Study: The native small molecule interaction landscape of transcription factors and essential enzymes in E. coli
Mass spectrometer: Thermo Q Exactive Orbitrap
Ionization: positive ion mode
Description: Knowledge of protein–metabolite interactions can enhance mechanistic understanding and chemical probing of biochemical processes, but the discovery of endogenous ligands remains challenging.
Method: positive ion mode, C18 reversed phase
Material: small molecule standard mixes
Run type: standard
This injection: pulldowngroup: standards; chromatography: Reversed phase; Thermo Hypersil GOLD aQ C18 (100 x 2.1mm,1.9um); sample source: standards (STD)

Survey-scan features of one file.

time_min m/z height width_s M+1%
5.69 319.300 3.2e4 5 -
5.71 275.258 1.1e5 5 -
5.71 375.325 8.8e4 56 -
5.71 341.268 8.2e4 85 -
5.71 242.248 7.8e4 8 -
5.71 481.352 3.5e4 40 -
5.71 521.383 3.5e4 11 -
5.72 437.362 9.2e4 73 -
5.72 319.284 7.6e4 4 -
5.72 286.274 7.3e4 4 -
5.72 352.321 5.8e4 6 -
5.72 437.326 5.4e4 74 -
5.72 375.289 3.9e4 30 -
5.72 345.279 3.5e4 6 -
5.74 405.264 3.2e5 6 25
5.74 428.249 1.4e5 5 -
5.74 361.253 4.6e4 47 -
5.74 281.211 4.0e4 11 -
5.74 275.164 3.2e4 14 -
5.76 420.332 1.3e5 5 -
5.76 451.378 1.2e5 50 -
5.76 263.237 1.2e5 75 -
5.76 171.138 1.2e5 12 -
5.76 425.287 1.1e5 5 -
5.76 477.356 8.7e4 71 -
5.76 562.359 7.8e4 13 -
5.76 405.300 5.6e4 81 -
5.76 362.926 4.5e4 12 -
5.76 567.314 4.3e4 6 -
5.78 737.230 1.3e5 4 -
5.78 682.363 1.1e5 4 -
5.78 465.356 1.1e5 21 -
5.78 695.358 1.0e5 4 -
5.78 407.351 1.0e5 48 -
5.78 267.232 6.9e4 109 -
5.78 493.350 6.0e4 30 -
5.78 423.384 4.1e4 9 -
5.78 511.399 4.0e4 14 -
5.78 812.610 3.7e4 12 -
5.78 443.354 3.7e4 15 -
5.78 519.366 3.6e4 8 -
5.79 407.313 3.4e5 9 26
5.79 413.289 1.3e5 19 -
5.79 363.325 1.2e5 29 -
5.79 439.250 5.1e4 4 -
5.79 283.246 4.5e4 40 -
5.79 497.383 3.7e4 6 -
5.81 280.263 1.7e5 15 24
5.81 257.190 1.6e5 5 -
5.81 372.101 9.1e4 7 -
5.81 405.285 5.6e4 50 -
5.81 382.283 4.1e4 46 -
5.83 315.253 2.1e5 8 -
5.83 576.374 1.9e5 11 34
5.83 581.330 1.3e5 9 -
5.83 411.310 5.1e4 59 -
5.83 467.373 4.8e4 48 -
5.83 525.415 4.7e4 22 -
5.83 279.195 3.8e4 9 -
5.84 389.341 9.3e4 31 -
5.84 451.304 6.3e4 37 -
5.84 335.221 4.4e4 14 -
5.86 487.360 2.5e5 8 27
5.86 365.267 2.3e5 8 -
5.86 399.308 2.2e5 11 22
5.86 357.299 1.8e5 8 -
5.86 531.386 1.2e5 9 -
5.86 575.412 7.2e4 5 -
5.86 350.326 6.8e4 11 -
5.86 397.203 6.4e4 4 -
5.86 371.227 5.6e4 29 -
5.86 219.211 5.6e4 36 -
5.86 415.357 4.4e4 27 -
5.86 441.357 4.2e4 22 -
5.88 394.353 2.8e5 10 -
5.88 377.326 2.1e5 11 21
5.88 702.536 2.0e5 9 40
5.88 355.283 1.6e5 11 -
5.88 421.352 1.5e5 11 -
5.88 746.562 1.1e5 8 55
5.88 283.175 1.1e5 14 -
5.88 253.252 7.3e4 12 -
5.88 311.257 7.0e4 40 -
5.88 333.300 5.9e4 8 -
5.88 327.202 5.7e4 41 -
5.88 790.588 5.5e4 6 -
5.88 461.362 5.3e4 66 -
5.88 415.254 4.7e4 5 -
5.88 453.357 4.4e4 37 -
5.88 283.154 3.6e4 94 -
5.90 403.248 2.9e5 8 27
5.90 457.258 9.7e4 14 -
5.90 465.378 8.5e4 6 -
5.90 424.309 6.0e4 8 -
5.90 475.378 4.9e4 23 -
5.91 353.287 1.9e5 52 -
5.91 433.367 9.1e4 72 -
5.91 251.237 6.1e4 64 -
5.91 423.309 4.1e4 7 -
5.91 275.164 3.6e4 10 -
